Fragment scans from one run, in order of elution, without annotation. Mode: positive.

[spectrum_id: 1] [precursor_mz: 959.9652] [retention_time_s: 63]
mass/charge, intensity
357.386, 538
438.357, 512
754.678, 538
959.965, 10000
END

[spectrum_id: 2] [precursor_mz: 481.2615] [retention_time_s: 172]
mass/charge, intensity
227.123, 439
323.218, 500
357.935, 488
377.854, 647
378.767, 464
406.058, 464
476.059, 562
479.232, 513
479.284, 720
481.260, 10000
END

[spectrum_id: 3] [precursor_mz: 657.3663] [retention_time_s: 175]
mass/charge, intensity
199.091, 536
211.932, 565
320.910, 884
329.987, 594
480.015, 594
503.855, 580
522.116, 667
534.831, 681
547.974, 536
550.035, 580
573.946, 754
654.290, 594
655.390, 710
657.366, 10000
END

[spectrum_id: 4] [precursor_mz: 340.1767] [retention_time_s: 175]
mass/charge, intensity
133.085, 638
166.088, 669
173.086, 729
175.081, 547
177.113, 1930
184.026, 851
191.069, 699
199.111, 654
205.101, 562
262.118, 562
296.074, 593
304.000, 927
307.121, 699
340.177, 10000
END

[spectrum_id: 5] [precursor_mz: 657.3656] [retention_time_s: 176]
mass/charge, intensity
206.935, 697
275.010, 545
375.945, 558
452.830, 608
501.887, 520
525.314, 558
525.551, 583
552.157, 608
581.088, 545
609.415, 520
655.334, 773
655.365, 1344
655.846, 558
657.363, 10000
END

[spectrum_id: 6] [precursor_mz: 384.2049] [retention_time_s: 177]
mass/charge, intensity
136.971, 1019
155.095, 665
177.112, 1226
199.124, 620
221.136, 1388
222.150, 620
243.150, 768
254.143, 650
273.886, 650
304.840, 635
313.879, 635
351.175, 827
382.197, 768
384.204, 10000
END

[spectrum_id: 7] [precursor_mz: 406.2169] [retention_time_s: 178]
mass/charge, intensity
102.067, 1242
124.082, 653
133.087, 2125
160.037, 692
177.112, 1204
190.124, 679
221.139, 1857
283.729, 704
326.874, 717
342.313, 704
354.427, 692
359.862, 653
403.216, 666
406.215, 10000
END

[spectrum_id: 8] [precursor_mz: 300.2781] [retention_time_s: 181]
mass/charge, intensity
105.075, 428
115.098, 470
136.171, 437
140.145, 634
179.819, 420
185.124, 420
209.154, 396
220.930, 404
223.946, 412
263.735, 766
264.226, 387
272.146, 428
275.258, 404
300.276, 10000
END

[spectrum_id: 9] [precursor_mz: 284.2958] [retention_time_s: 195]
mass/charge, intensity
97.065, 298
107.047, 232
178.120, 1090
179.118, 381
181.156, 244
195.109, 357
198.079, 244
203.161, 280
205.132, 10000
206.134, 1411
207.134, 375
259.085, 232
282.281, 381
284.292, 339
END

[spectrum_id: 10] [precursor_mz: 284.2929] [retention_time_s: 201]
mass/charge, intensity
140.143, 723
161.943, 723
178.123, 2283
179.129, 952
180.126, 723
202.003, 821
205.064, 1018
205.132, 10000
206.134, 1313
229.182, 706
249.183, 756
281.284, 788
282.289, 1035
284.297, 756
END

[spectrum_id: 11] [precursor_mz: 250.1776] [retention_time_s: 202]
mass/charge, intensity
109.910, 803
155.145, 886
162.062, 803
164.977, 820
169.090, 803
175.092, 786
176.049, 803
196.171, 786
207.127, 753
211.133, 820
214.950, 769
233.959, 803
235.147, 736
250.181, 10000
END

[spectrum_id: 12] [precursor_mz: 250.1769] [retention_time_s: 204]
mass/charge, intensity
132.068, 531
140.145, 554
141.156, 646
166.162, 588
169.095, 496
173.091, 565
179.915, 473
205.857, 657
216.939, 727
220.093, 577
231.045, 496
238.280, 554
248.161, 819
250.178, 10000
END

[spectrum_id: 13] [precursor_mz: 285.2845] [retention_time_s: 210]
mass/charge, intensity
101.002, 918
113.060, 765
135.117, 746
153.032, 746
153.054, 1721
162.973, 707
166.137, 1166
178.119, 2754
205.012, 937
205.131, 10000
206.135, 2754
223.139, 784
232.976, 822
258.886, 784
END

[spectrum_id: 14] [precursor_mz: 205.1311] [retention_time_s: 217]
mass/charge, intensity
138.123, 567
139.999, 370
162.138, 410
162.976, 418
178.120, 4980
178.167, 410
179.122, 1072
180.987, 473
188.984, 449
193.118, 465
196.130, 828
198.079, 418
203.104, 386
205.132, 10000
END

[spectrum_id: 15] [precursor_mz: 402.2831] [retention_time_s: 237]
mass/charge, intensity
128.951, 682
144.902, 859
158.120, 1078
172.129, 682
174.076, 2142
175.084, 655
230.138, 3494
231.138, 682
252.974, 682
286.208, 723
304.969, 791
342.261, 737
400.387, 805
402.285, 10000
END

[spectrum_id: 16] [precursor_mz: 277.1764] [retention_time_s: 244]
mass/charge, intensity
124.026, 1108
129.134, 1174
135.112, 870
140.143, 935
185.923, 978
197.152, 1500
218.931, 891
231.957, 1022
233.116, 935
234.065, 956
234.952, 1130
263.157, 1044
275.123, 956
277.179, 10000
END

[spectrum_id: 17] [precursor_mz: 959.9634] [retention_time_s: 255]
mass/charge, intensity
140.065, 581
597.772, 534
790.759, 569
842.973, 475
846.206, 486
864.624, 641
864.706, 475
873.261, 593
881.071, 498
881.248, 534
881.485, 510
916.820, 463
924.908, 534
959.967, 10000
END

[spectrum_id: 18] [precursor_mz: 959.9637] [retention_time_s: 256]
mass/charge, intensity
373.279, 685
715.334, 581
745.308, 737
757.929, 478
773.233, 465
817.671, 465
853.925, 478
869.302, 504
870.611, 543
877.271, 517
892.761, 581
894.611, 853
895.802, 620
959.964, 10000
END

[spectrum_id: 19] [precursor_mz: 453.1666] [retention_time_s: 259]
mass/charge, intensity
278.158, 881
305.025, 936
333.853, 734
338.897, 807
341.250, 862
356.897, 899
372.399, 1027
374.915, 991
383.052, 1101
390.859, 991
397.795, 807
440.785, 715
450.973, 844
453.168, 10000
END

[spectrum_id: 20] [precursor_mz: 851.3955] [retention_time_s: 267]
mass/charge, intensity
158.963, 637
213.948, 667
222.913, 742
366.919, 955
430.905, 576
437.070, 530
437.194, 10000
438.199, 4319
439.201, 1273
647.405, 682
676.070, 576
704.067, 530
714.844, 667
807.990, 637
END

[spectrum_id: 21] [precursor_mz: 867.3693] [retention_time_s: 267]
mass/charge, intensity
227.958, 588
301.175, 603
329.026, 531
329.167, 588
419.793, 560
431.979, 603
437.195, 674
453.166, 10000
454.169, 3171
455.161, 1880
470.858, 531
560.867, 545
598.781, 574
818.012, 674
END

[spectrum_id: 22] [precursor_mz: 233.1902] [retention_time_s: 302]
mass/charge, intensity
95.058, 593
135.053, 1145
147.093, 565
154.046, 565
175.117, 717
187.117, 828
188.128, 593
190.995, 621
201.122, 593
203.142, 676
203.178, 855
217.150, 952
218.159, 621
233.191, 10000
END

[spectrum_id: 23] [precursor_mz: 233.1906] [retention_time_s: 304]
mass/charge, intensity
122.055, 886
135.056, 856
142.120, 668
171.086, 711
172.053, 696
175.110, 696
182.937, 624
190.950, 726
193.918, 624
197.085, 696
203.153, 624
231.012, 726
231.231, 653
233.191, 10000
END

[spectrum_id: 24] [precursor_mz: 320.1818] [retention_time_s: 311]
mass/charge, intensity
136.073, 737
137.092, 755
205.131, 847
219.099, 1362
223.213, 773
235.028, 755
235.984, 994
261.950, 829
295.859, 718
300.191, 811
317.227, 829
318.128, 737
318.157, 718
320.184, 10000
END

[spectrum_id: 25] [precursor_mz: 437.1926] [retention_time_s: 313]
mass/charge, intensity
167.000, 627
189.022, 522
229.113, 496
239.911, 496
286.913, 522
307.163, 509
333.893, 522
356.198, 601
360.871, 496
363.280, 496
375.116, 483
399.038, 535
435.274, 483
437.193, 10000
END

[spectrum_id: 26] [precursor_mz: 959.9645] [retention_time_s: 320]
mass/charge, intensity
305.132, 474
549.825, 410
730.214, 410
733.892, 410
779.949, 389
814.282, 569
849.701, 389
869.360, 463
878.951, 400
881.083, 463
886.082, 389
900.830, 505
906.808, 432
959.967, 10000
END

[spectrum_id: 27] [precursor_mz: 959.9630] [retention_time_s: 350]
mass/charge, intensity
226.949, 437
460.862, 399
657.813, 380
684.709, 399
735.387, 380
765.218, 390
785.563, 475
799.700, 409
849.493, 418
891.845, 447
900.807, 542
911.069, 409
917.478, 418
959.966, 10000
END

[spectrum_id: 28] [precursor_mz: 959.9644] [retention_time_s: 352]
mass/charge, intensity
158.964, 542
180.998, 438
226.957, 583
633.839, 552
746.232, 448
766.744, 552
826.607, 500
840.964, 438
850.206, 438
863.835, 448
870.687, 438
874.244, 438
881.798, 448
959.966, 10000
END

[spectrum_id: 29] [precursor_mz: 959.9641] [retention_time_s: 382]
mass/charge, intensity
226.966, 757
251.072, 661
457.293, 551
746.314, 717
811.984, 606
831.324, 688
872.744, 606
878.705, 675
884.620, 592
884.857, 648
918.612, 785
919.976, 565
952.047, 606
959.967, 10000
END

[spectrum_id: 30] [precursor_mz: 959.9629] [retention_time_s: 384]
mass/charge, intensity
116.053, 528
135.056, 507
226.945, 792
439.253, 486
644.244, 665
667.702, 528
672.845, 464
798.137, 644
805.656, 443
809.162, 496
866.634, 496
875.351, 454
911.730, 539
959.968, 10000
END

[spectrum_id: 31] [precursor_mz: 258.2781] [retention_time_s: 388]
mass/charge, intensity
123.121, 386
135.055, 609
146.067, 403
163.116, 429
173.972, 524
178.987, 438
185.921, 472
207.173, 386
212.921, 472
224.035, 378
242.176, 386
251.908, 549
256.300, 1829
258.279, 10000
END

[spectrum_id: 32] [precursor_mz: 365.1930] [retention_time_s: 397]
mass/charge, intensity
112.965, 526
158.961, 847
221.119, 668
249.004, 526
254.134, 642
256.308, 539
265.181, 770
267.856, 565
305.174, 937
322.967, 681
337.931, 655
360.784, 526
363.157, 693
365.193, 10000
END

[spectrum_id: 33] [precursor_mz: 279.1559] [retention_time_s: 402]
mass/charge, intensity
107.086, 363
111.050, 405
121.043, 380
149.023, 10000
150.027, 702
151.029, 471
167.037, 471
185.237, 454
192.140, 446
219.179, 429
224.124, 413
245.227, 355
277.180, 1569
279.157, 3154
END

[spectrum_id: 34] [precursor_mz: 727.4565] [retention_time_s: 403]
mass/charge, intensity
158.963, 315
405.165, 220
420.205, 245
425.189, 215
439.149, 235
479.344, 230
536.172, 255
550.409, 270
594.859, 220
653.298, 235
662.810, 215
725.210, 220
725.494, 335
727.460, 10000
END

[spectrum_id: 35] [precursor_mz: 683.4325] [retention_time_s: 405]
mass/charge, intensity
175.037, 352
199.094, 305
246.107, 328
301.175, 282
301.220, 289
420.193, 313
458.868, 274
597.337, 336
598.320, 188
634.841, 313
679.456, 274
683.434, 10000
END

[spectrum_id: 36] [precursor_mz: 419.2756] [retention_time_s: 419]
mass/charge, intensity
111.039, 131
153.871, 124
171.060, 204
187.068, 151
199.097, 134
203.096, 131
226.955, 161
295.137, 151
322.281, 137
323.232, 154
329.189, 144
343.235, 184
379.163, 127
419.277, 10000
END

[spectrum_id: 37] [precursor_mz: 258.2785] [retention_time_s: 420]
mass/charge, intensity
126.108, 441
149.070, 430
161.981, 441
170.956, 502
189.170, 482
196.974, 512
207.173, 441
214.994, 461
222.121, 533
227.081, 809
230.036, 574
256.165, 522
256.298, 1434
258.279, 10000
END

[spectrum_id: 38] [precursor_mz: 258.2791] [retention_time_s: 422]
mass/charge, intensity
107.972, 559
129.095, 530
136.122, 559
137.094, 616
137.960, 602
141.954, 516
142.170, 544
150.053, 731
176.988, 616
179.009, 559
256.120, 630
256.265, 1519
256.301, 602
258.279, 10000
END

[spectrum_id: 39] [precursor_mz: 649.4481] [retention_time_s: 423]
mass/charge, intensity
214.038, 690
311.925, 606
329.875, 673
339.267, 589
362.918, 690
378.194, 859
378.256, 623
419.243, 606
430.909, 623
468.779, 623
482.985, 724
589.094, 808
603.626, 673
649.453, 10000
END

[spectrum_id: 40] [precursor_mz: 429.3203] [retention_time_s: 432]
mass/charge, intensity
158.964, 1038
226.948, 1481
263.147, 532
301.925, 506
310.222, 608
315.200, 582
315.284, 658
317.205, 532
350.068, 646
353.128, 759
384.404, 582
426.265, 544
426.757, 709
429.319, 10000
END

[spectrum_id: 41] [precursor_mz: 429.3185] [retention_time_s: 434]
mass/charge, intensity
135.057, 335
158.964, 335
206.022, 321
226.953, 1031
241.142, 287
254.152, 287
333.096, 321
333.133, 349
335.925, 301
354.063, 335
406.808, 294
427.083, 369
427.259, 294
429.318, 10000
END

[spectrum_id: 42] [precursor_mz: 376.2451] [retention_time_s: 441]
mass/charge, intensity
133.092, 655
179.134, 670
205.962, 595
206.088, 610
263.120, 551
267.193, 967
293.174, 1205
300.322, 625
307.201, 774
358.222, 565
367.403, 640
374.230, 2739
374.279, 744
376.248, 10000
END

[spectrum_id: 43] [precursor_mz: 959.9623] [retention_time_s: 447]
mass/charge, intensity
158.969, 573
227.963, 676
235.129, 691
606.858, 603
649.264, 647
681.727, 573
691.318, 662
790.306, 618
857.802, 588
874.072, 618
880.690, 632
900.346, 647
908.343, 706
959.959, 10000
END

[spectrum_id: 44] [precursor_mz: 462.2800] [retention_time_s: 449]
mass/charge, intensity
120.086, 760
202.124, 795
208.133, 1307
293.150, 919
349.177, 1201
350.179, 1237
363.227, 742
405.253, 778
415.210, 865
421.344, 742
427.848, 848
432.294, 778
460.265, 4753
462.283, 10000
END

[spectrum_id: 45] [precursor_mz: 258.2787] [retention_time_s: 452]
mass/charge, intensity
133.103, 509
135.024, 533
135.049, 533
149.057, 570
181.153, 667
188.989, 570
191.126, 473
197.024, 582
215.038, 449
218.157, 497
238.255, 570
256.264, 1030
256.304, 485
258.280, 10000
END

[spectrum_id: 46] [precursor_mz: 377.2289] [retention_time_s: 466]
mass/charge, intensity
172.960, 395
176.979, 487
224.124, 478
262.998, 432
263.125, 579
266.018, 414
279.195, 404
341.688, 386
343.732, 386
346.035, 469
374.285, 441
375.238, 386
375.275, 598
377.231, 10000
END

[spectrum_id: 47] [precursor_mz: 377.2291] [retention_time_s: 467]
mass/charge, intensity
175.108, 327
181.194, 368
193.121, 327
203.141, 327
220.070, 352
226.958, 327
243.945, 376
292.918, 327
299.343, 335
309.186, 327
316.225, 474
345.399, 425
375.201, 409
377.231, 10000
END

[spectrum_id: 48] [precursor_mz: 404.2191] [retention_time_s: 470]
mass/charge, intensity
197.074, 486
206.895, 604
255.293, 472
302.210, 1011
303.197, 591
306.141, 722
318.991, 577
319.198, 525
355.845, 499
362.074, 486
368.847, 472
402.269, 564
402.309, 591
404.219, 10000
END

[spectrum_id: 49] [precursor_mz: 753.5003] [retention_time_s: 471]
mass/charge, intensity
194.113, 1092
212.129, 1069
223.219, 603
276.124, 728
370.378, 614
388.245, 10000
389.247, 3391
389.322, 489
390.251, 831
393.227, 500
412.905, 523
507.275, 546
581.275, 535
751.535, 728
END

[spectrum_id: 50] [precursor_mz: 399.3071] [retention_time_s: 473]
mass/charge, intensity
190.088, 442
213.921, 462
233.064, 432
234.083, 452
261.235, 501
286.309, 619
287.169, 540
302.207, 560
313.044, 481
383.231, 462
389.710, 501
397.201, 481
397.318, 589
399.308, 10000
END

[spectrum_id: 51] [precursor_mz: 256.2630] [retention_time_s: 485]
mass/charge, intensity
95.085, 168
102.089, 91
112.996, 103
122.057, 101
149.133, 120
150.863, 94
153.128, 91
170.015, 122
178.987, 98
179.110, 127
181.153, 106
188.983, 122
218.955, 106
256.264, 10000
END

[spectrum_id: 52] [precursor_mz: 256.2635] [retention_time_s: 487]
mass/charge, intensity
112.044, 165
113.058, 161
113.132, 158
128.109, 169
139.113, 218
139.985, 161
151.867, 195
181.169, 203
191.003, 150
199.170, 173
200.937, 169
223.270, 154
240.262, 177
256.264, 10000
END

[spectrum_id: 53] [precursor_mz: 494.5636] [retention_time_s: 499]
mass/charge, intensity
158.961, 403
165.063, 497
176.105, 377
183.065, 600
184.063, 351
226.949, 634
288.925, 1405
404.131, 368
424.887, 360
433.299, 351
440.319, 360
464.268, 377
492.156, 377
494.563, 10000
END

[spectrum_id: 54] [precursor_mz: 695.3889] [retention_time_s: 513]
mass/charge, intensity
175.034, 684
226.950, 479
271.103, 769
294.928, 615
413.346, 718
483.085, 752
596.760, 632
619.796, 598
664.075, 598
691.441, 479
692.467, 496
693.473, 479
695.390, 10000
END

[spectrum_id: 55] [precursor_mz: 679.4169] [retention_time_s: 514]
mass/charge, intensity
158.981, 315
159.961, 223
210.890, 281
276.160, 252
301.188, 264
326.298, 229
365.148, 229
379.253, 321
385.908, 281
435.108, 235
471.233, 258
506.275, 235
584.931, 235
679.418, 10000
END

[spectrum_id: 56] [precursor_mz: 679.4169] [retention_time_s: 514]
mass/charge, intensity
220.935, 96
226.953, 144
259.915, 91
401.248, 128
408.931, 96
422.276, 100
430.925, 93
435.207, 121
512.222, 107
524.825, 114
525.724, 96
597.874, 96
677.456, 173
679.418, 10000
END

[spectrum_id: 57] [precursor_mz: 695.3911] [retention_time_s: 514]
mass/charge, intensity
220.937, 810
221.148, 361
226.952, 396
336.264, 326
350.880, 343
382.199, 361
397.818, 326
425.874, 370
515.764, 431
536.909, 370
541.813, 440
576.347, 405
693.454, 414
695.391, 10000
END

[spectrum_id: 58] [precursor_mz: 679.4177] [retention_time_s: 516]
mass/charge, intensity
158.963, 208
226.952, 413
227.945, 141
242.927, 131
288.933, 135
391.280, 125
472.912, 131
498.900, 159
609.818, 138
656.027, 131
661.790, 144
668.226, 122
677.468, 235
679.419, 10000
END

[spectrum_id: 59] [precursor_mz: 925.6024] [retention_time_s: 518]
mass/charge, intensity
226.948, 646
341.957, 497
364.943, 708
421.251, 1255
555.257, 509
573.355, 559
585.977, 534
677.981, 956
789.988, 919
909.723, 534
922.010, 10000
923.018, 4324
924.011, 1490
925.600, 1081
END

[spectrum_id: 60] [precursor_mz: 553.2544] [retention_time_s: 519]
mass/charge, intensity
173.054, 320
226.947, 334
350.892, 364
356.175, 356
394.250, 422
394.787, 320
471.973, 320
473.479, 320
475.256, 327
518.852, 334
527.965, 371
528.983, 385
537.016, 356
553.255, 10000
END

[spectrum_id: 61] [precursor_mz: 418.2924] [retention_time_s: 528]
mass/charge, intensity
149.023, 551
153.062, 668
154.070, 609
281.898, 580
304.260, 653
313.315, 580
331.203, 711
335.221, 1103
338.260, 566
359.292, 551
397.255, 711
415.258, 696
416.279, 2583
418.293, 10000
END

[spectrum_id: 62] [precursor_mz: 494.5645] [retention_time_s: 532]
mass/charge, intensity
226.952, 414
270.314, 892
288.925, 1261
315.916, 328
322.277, 242
331.061, 242
339.216, 247
359.194, 299
362.934, 340
381.790, 253
419.311, 271
424.901, 282
491.320, 409
494.565, 10000
END

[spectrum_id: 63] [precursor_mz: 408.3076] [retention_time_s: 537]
mass/charge, intensity
164.105, 618
178.119, 745
220.165, 1182
221.174, 6479
222.181, 1124
236.162, 2078
248.159, 686
250.179, 10000
251.180, 1348
266.173, 2335
267.175, 754
362.302, 1051
363.306, 710
406.291, 1708
END

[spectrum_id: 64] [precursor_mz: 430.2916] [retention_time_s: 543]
mass/charge, intensity
158.965, 734
188.092, 494
223.743, 677
226.949, 550
244.081, 592
253.090, 592
318.165, 1086
319.176, 1016
325.738, 494
334.980, 494
361.253, 691
382.051, 804
427.338, 1283
430.292, 10000
END

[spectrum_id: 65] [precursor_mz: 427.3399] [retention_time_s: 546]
mass/charge, intensity
75.945, 1779
121.100, 1923
147.108, 2452
149.091, 1682
149.135, 1779
176.107, 2307
202.164, 2549
222.121, 2356
226.953, 3750
279.178, 2068
318.164, 1923
370.845, 1731
427.336, 10000
END

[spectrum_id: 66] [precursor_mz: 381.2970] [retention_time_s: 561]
mass/charge, intensity
107.086, 251
109.101, 1219
127.114, 508
158.963, 432
222.162, 374
226.949, 408
234.269, 274
243.949, 298
246.869, 251
361.075, 280
364.289, 268
378.291, 263
379.410, 274
381.298, 10000
END

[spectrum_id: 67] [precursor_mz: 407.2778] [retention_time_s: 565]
mass/charge, intensity
169.193, 898
183.031, 939
195.123, 1002
206.162, 1002
208.892, 1086
221.174, 877
241.081, 960
252.113, 898
302.932, 981
339.300, 1064
360.171, 919
392.248, 898
405.265, 1920
407.274, 10000
END

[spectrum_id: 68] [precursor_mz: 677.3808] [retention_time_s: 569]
mass/charge, intensity
90.977, 311
157.124, 282
158.963, 304
226.954, 1006
362.922, 579
379.918, 326
472.919, 297
494.575, 297
503.479, 355
540.354, 282
673.949, 340
675.469, 1968
675.666, 304
677.381, 10000
END

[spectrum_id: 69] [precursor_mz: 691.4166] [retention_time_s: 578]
mass/charge, intensity
133.980, 363
158.969, 396
160.964, 329
208.941, 379
219.170, 371
226.949, 565
352.212, 329
393.819, 320
515.448, 312
642.865, 320
658.399, 396
688.991, 396
689.524, 599
691.415, 10000
END

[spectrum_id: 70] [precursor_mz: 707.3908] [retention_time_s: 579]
mass/charge, intensity
51.063, 325
202.122, 248
305.167, 229
347.188, 229
362.919, 223
410.397, 229
430.909, 267
454.852, 242
494.597, 248
522.588, 255
566.883, 223
575.512, 223
663.332, 236
707.390, 10000
END

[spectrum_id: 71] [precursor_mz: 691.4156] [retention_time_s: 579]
mass/charge, intensity
226.953, 414
362.953, 296
374.823, 260
416.179, 219
437.186, 219
488.864, 225
494.300, 237
556.787, 231
616.807, 260
619.252, 296
650.447, 231
662.922, 296
689.405, 219
691.418, 10000
END

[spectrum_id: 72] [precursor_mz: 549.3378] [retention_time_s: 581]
mass/charge, intensity
149.948, 450
207.064, 641
225.080, 929
230.930, 517
235.126, 431
298.906, 421
327.105, 479
363.147, 412
518.997, 412
528.518, 460
528.997, 431
538.497, 489
546.363, 498
549.341, 10000
END

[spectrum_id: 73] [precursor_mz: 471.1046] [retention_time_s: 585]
mass/charge, intensity
116.054, 597
128.144, 233
141.818, 177
172.114, 960
173.138, 173
220.025, 177
226.952, 169
265.969, 187
286.035, 657
288.032, 438
320.842, 177
402.804, 247
467.538, 226
471.106, 10000
END

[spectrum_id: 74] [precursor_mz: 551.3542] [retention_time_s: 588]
mass/charge, intensity
139.075, 535
167.071, 554
175.055, 330
185.077, 323
186.082, 385
207.066, 423
225.077, 404
299.147, 379
308.150, 479
343.179, 367
489.316, 367
529.006, 404
549.340, 10000
551.353, 9497
END

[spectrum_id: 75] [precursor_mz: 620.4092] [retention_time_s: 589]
mass/charge, intensity
249.145, 543
294.135, 647
345.869, 543
362.233, 543
402.289, 556
420.886, 582
492.881, 608
551.347, 1022
556.777, 582
584.374, 569
605.456, 543
617.935, 1048
618.432, 582
620.411, 10000
END

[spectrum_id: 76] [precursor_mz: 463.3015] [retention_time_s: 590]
mass/charge, intensity
226.910, 134
226.949, 122
236.073, 154
256.126, 157
327.915, 119
351.180, 208
421.062, 125
426.935, 166
430.330, 128
460.272, 142
460.782, 211
461.319, 166
461.720, 131
463.302, 10000
END

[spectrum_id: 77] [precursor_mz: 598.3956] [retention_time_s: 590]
mass/charge, intensity
95.087, 679
130.074, 804
185.896, 696
226.952, 643
326.298, 643
327.230, 732
463.303, 732
464.320, 804
562.375, 822
566.901, 714
578.528, 857
596.323, 714
596.425, 786
598.397, 10000
END

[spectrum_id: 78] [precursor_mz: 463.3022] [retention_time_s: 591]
mass/charge, intensity
219.090, 93
275.208, 97
283.223, 95
289.921, 122
292.026, 87
351.181, 197
353.188, 122
356.164, 85
367.258, 99
403.319, 91
428.107, 97
428.227, 106
446.368, 83
463.304, 10000
END

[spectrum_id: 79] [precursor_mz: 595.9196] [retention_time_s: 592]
mass/charge, intensity
158.962, 10000
166.090, 7837
184.896, 5137
226.954, 8379
252.872, 5947
283.260, 5674
291.149, 5542
294.935, 5000
322.863, 5000
362.934, 5542
561.408, 5674
592.383, 5137
592.635, 8784
593.474, 5405
END

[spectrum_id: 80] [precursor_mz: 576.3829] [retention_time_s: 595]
mass/charge, intensity
170.080, 468
177.110, 479
226.955, 532
238.901, 479
249.899, 436
276.155, 511
465.251, 457
506.239, 511
506.405, 457
507.153, 457
529.400, 468
573.911, 1320
574.411, 564
576.385, 10000
END

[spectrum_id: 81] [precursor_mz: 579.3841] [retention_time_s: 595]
mass/charge, intensity
175.037, 832
226.953, 693
307.197, 832
308.888, 851
337.130, 713
444.861, 732
520.403, 732
536.955, 772
576.385, 10000
576.886, 6079
576.970, 812
577.383, 3347
577.820, 713
579.379, 1565
END

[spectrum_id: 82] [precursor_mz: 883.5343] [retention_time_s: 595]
mass/charge, intensity
226.950, 936
228.956, 543
362.922, 855
387.200, 543
444.873, 543
473.093, 1126
474.098, 570
514.793, 543
531.260, 638
605.331, 828
607.382, 556
667.316, 556
750.413, 692
883.533, 10000
END

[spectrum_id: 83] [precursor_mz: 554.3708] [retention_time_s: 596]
mass/charge, intensity
166.090, 583
169.051, 699
188.095, 536
219.957, 652
316.136, 792
402.301, 525
455.200, 559
538.982, 594
543.894, 944
550.834, 548
551.361, 804
551.887, 781
552.793, 548
554.372, 10000
END

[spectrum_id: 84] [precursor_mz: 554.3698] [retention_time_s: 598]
mass/charge, intensity
122.064, 493
133.086, 518
177.107, 518
184.894, 481
227.000, 703
252.844, 543
266.281, 481
295.123, 493
358.263, 543
543.367, 839
551.352, 567
551.901, 962
552.405, 530
554.371, 10000
END

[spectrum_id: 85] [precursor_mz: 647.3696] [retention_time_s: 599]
mass/charge, intensity
205.095, 680
223.100, 737
226.951, 1890
285.808, 507
362.931, 772
426.988, 565
442.864, 1129
446.226, 530
577.380, 587
589.364, 737
625.722, 587
644.416, 760
645.448, 1187
647.368, 10000
END

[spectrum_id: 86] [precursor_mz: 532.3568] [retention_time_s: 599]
mass/charge, intensity
177.111, 633
210.116, 696
226.948, 1250
226.970, 665
277.167, 759
348.788, 712
363.022, 807
373.210, 775
529.340, 649
529.390, 1028
529.890, 696
530.375, 1234
530.532, 1028
532.355, 10000
END

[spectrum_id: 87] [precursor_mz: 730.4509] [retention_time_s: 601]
mass/charge, intensity
226.949, 969
246.157, 875
260.165, 969
272.171, 828
302.174, 797
320.866, 859
346.160, 1500
524.821, 1000
615.361, 1312
620.348, 828
670.430, 2656
672.438, 1078
685.425, 1219
730.451, 10000
END

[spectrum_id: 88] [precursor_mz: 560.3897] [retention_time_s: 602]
mass/charge, intensity
151.159, 1101
179.069, 4106
180.073, 1238
181.121, 1790
197.080, 2798
257.099, 1697
276.120, 1560
279.086, 1147
336.143, 1238
377.308, 1216
391.211, 3418
503.386, 1399
558.381, 2913
560.391, 10000
END

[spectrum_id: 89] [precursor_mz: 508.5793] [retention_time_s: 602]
mass/charge, intensity
63.060, 660
184.885, 630
188.101, 616
226.952, 836
257.310, 718
262.872, 704
284.330, 660
325.113, 601
358.279, 762
373.706, 792
474.306, 821
492.536, 953
505.791, 806
508.580, 10000
END

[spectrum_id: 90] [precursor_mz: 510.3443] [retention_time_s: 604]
mass/charge, intensity
168.177, 337
184.891, 317
221.036, 317
226.954, 396
402.281, 350
476.289, 310
486.341, 330
492.580, 323
499.347, 363
507.345, 469
508.319, 304
508.366, 462
508.580, 10000
510.344, 8237
END

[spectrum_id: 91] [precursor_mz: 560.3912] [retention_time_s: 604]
mass/charge, intensity
151.082, 1547
158.963, 840
197.089, 756
233.000, 790
277.130, 756
413.301, 975
424.881, 773
446.257, 941
447.254, 1025
448.270, 2168
482.525, 773
558.275, 790
558.375, 5244
560.391, 10000
END

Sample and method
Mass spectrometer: maXis
Method: LC-ESI-qToF MS/MS, maXis
Run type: blank
Data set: Cyanobacteria
Repository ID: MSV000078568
